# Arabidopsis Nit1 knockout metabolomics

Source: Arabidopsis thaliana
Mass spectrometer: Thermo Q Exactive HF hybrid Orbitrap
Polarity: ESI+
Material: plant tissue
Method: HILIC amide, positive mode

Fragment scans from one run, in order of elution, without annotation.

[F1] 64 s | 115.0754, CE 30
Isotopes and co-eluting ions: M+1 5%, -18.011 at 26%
57.034|100 69.070|20 70.065|12 75.044|43

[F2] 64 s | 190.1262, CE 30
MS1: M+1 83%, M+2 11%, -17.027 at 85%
55.055|14 61.011|36 67.054|4 69.070|3 79.054|18 81.070|4 97.101|23 107.086|50 109.101|24 125.096|62 145.104|7 155.089|100 173.100|99 190.123|28

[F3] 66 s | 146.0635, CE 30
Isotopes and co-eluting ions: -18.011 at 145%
55.055|8 61.011|7 65.006|3 72.044|2 82.065|8 87.026|4 98.060|4 100.076|2 101.042|4 105.984|2 128.050|4 146.060|100

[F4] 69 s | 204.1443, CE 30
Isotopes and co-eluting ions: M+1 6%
51.034|1 51.037|1 116.109|1 144.104|12 187.096|1 204.144|100

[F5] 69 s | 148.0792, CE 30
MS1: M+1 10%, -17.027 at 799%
84.044|23 124.905|16 148.076|100

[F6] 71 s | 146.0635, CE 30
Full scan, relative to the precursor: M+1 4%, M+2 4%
55.054|18 61.011|42 82.065|33 87.026|40 98.060|19 101.042|21 146.061|100

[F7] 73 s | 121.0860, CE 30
53.017|82 59.049|100 121.089|95

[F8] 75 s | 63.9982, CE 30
62.517|52 63.164|54 64.010|100

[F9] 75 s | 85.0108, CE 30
72.978|1 79.917|1 85.011|100

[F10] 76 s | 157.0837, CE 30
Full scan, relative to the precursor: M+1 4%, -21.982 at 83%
84.081|1 97.065|1 98.030|1 155.126|1 157.084|100

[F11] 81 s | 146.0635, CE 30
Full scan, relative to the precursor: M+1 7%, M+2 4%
55.055|49 58.995|7 61.011|38 65.006|6 81.034|7 82.065|35 87.026|38 98.060|35 101.042|41 129.037|7 146.062|100

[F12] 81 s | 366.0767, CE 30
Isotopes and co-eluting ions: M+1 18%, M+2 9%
101.042|8 114.037|3 119.053|12 148.025|3 155.060|5 178.036|3 212.024|6 214.047|2 226.134|3 247.025|3 302.048|3 302.078|100 348.066|3 366.077|26

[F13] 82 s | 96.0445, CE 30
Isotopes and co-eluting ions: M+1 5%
68.050|4 96.044|100

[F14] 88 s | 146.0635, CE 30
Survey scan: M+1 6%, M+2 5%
55.055|7 61.011|7 65.006|3 70.065|1 75.026|1 81.034|1 82.065|8 87.026|4 98.060|5 101.042|7 118.065|1 128.049|4 129.038|1 146.060|100

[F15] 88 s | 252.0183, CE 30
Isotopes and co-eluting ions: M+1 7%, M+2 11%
84.081|51 119.053|3 160.025|50 188.020|100 252.018|3

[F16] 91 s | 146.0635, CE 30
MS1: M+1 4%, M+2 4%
55.055|8 61.011|7 65.006|1 75.026|1 81.034|2 82.065|5 87.026|4 98.060|4 100.888|1 101.042|5 118.065|1 121.967|1 129.036|1 146.060|100

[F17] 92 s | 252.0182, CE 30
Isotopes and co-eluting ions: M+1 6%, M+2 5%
84.081|51 119.053|2 124.085|1 160.025|48 188.020|100 218.903|2 252.018|2

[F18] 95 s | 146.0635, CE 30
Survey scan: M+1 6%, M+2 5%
55.055|26 58.995|4 61.011|30 65.006|11 75.026|4 81.033|5 82.065|26 87.026|24 98.060|20 101.042|26 121.966|7 122.970|4 129.037|5 146.061|100

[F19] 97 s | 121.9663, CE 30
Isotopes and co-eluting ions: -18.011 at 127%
79.054|100 79.926|94 112.871|89

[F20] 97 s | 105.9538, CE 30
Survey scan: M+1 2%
60.045|2 64.927|100 82.938|1

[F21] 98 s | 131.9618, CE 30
50.052|71 59.505|61 86.096|100 121.606|65

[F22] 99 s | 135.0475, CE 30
62.991|20 79.054|19 117.037|100

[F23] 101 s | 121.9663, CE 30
79.055|34 81.070|26 94.048|100

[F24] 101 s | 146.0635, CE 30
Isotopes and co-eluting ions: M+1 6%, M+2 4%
55.055|46 61.011|32 65.006|10 75.026|7 82.065|21 87.026|23 98.060|25 101.042|31 121.966|23 122.970|16 146.062|100

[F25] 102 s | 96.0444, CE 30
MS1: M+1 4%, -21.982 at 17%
78.034|2 96.044|100

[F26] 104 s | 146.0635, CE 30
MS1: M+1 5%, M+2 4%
55.055|54 61.011|40 68.051|6 75.026|9 82.065|34 87.026|38 98.060|30 101.042|39 121.966|10 122.970|13 146.062|100

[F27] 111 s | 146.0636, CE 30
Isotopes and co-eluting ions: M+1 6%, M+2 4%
55.054|54 61.011|47 65.006|10 70.066|9 73.057|10 82.065|51 87.026|33 98.060|31 101.042|33 121.859|8 121.966|17 122.970|10 146.062|100

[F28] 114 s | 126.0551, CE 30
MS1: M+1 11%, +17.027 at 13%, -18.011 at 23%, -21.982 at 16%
108.044|29 126.055|100

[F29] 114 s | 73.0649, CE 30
55.055|100 73.065|24

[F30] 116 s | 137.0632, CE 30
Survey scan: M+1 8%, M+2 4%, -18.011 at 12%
53.039|4 55.055|95 73.065|100 94.065|9 119.052|20 122.037|7 137.060|80

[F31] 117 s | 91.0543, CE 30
65.039|13 91.054|100

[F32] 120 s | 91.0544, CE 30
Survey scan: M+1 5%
65.039|16 91.054|100

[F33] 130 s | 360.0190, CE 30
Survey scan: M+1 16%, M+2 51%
85.029|1 90.000|1 128.943|1 135.117|1 136.120|1 179.107|1 180.110|2 197.117|4 197.984|2 198.121|7 215.994|25 243.990|1 245.986|1 360.019|100

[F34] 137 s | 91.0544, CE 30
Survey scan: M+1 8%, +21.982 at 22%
65.039|16 91.054|100

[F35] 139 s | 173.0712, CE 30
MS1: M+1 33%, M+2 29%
81.070|1 118.065|1 130.066|3 131.085|2 133.052|100 145.065|1 145.076|7 145.101|1 146.060|32 164.071|5 173.071|73

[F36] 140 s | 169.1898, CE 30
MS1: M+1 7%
59.049|9 101.060|100 169.190|69

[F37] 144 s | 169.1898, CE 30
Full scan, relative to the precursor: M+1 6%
59.049|9 101.060|100 169.190|73

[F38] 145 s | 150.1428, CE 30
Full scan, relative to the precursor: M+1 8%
60.081|8 91.069|100 150.143|29

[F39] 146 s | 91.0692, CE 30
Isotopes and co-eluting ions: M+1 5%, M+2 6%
65.039|4 91.069|100

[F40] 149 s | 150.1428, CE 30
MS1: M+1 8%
60.081|8 91.069|100 150.143|26

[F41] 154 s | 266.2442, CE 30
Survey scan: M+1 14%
102.128|100 109.029|3 150.078|2

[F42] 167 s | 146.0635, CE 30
55.055|48 61.011|50 62.929|9 65.006|12 82.065|34 87.026|28 98.060|35 100.075|6 101.042|44 118.065|9 121.966|44 122.970|33 146.062|100

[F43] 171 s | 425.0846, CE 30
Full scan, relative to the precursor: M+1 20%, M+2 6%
184.073|2 201.014|2 222.776|3 263.034|3 425.085|100

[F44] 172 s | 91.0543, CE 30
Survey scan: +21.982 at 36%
65.039|16 91.054|100

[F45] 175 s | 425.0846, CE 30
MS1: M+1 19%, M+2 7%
51.895|4 184.072|5 263.033|6 277.901|4 425.084|100

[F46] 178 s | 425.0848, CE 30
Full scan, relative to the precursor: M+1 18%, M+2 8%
86.096|4 184.073|28 215.026|5 425.085|100

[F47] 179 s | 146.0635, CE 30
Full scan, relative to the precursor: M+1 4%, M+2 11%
55.055|37 58.995|5 61.011|50 65.006|7 75.026|9 81.034|7 82.065|35 86.006|5 87.027|34 98.060|18 101.042|27 121.966|18 122.970|8 146.061|100

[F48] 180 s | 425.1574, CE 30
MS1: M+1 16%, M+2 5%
184.074|3 218.816|1 425.157|100

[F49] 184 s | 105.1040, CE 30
58.065|6 59.069|9 60.081|74 61.084|100

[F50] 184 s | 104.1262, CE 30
58.065|9 59.073|2 60.081|100

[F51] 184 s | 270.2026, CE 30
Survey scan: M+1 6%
104.107|100

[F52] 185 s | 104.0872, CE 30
58.065|9 59.073|3 60.081|100

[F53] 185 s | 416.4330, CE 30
58.914|70 131.907|63 220.031|100 241.783|67

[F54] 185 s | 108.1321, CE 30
58.065|2 59.073|1 60.081|11 61.087|7 108.132|100

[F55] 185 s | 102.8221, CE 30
91.913|100

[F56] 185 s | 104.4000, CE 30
58.066|10 59.073|3 60.081|100

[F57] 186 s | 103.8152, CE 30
58.065|8 59.073|3 60.081|100

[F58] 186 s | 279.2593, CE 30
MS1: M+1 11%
81.034|2 104.107|100

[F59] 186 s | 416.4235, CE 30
84.717|13 88.644|11 89.286|12 109.767|14 140.809|12 158.685|13 188.405|13 213.647|100 225.003|13 318.606|13 378.647|13

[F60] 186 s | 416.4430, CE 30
64.223|26 70.748|28 82.938|25 130.501|25 146.784|26 171.496|26 217.301|100 302.175|25 304.558|26
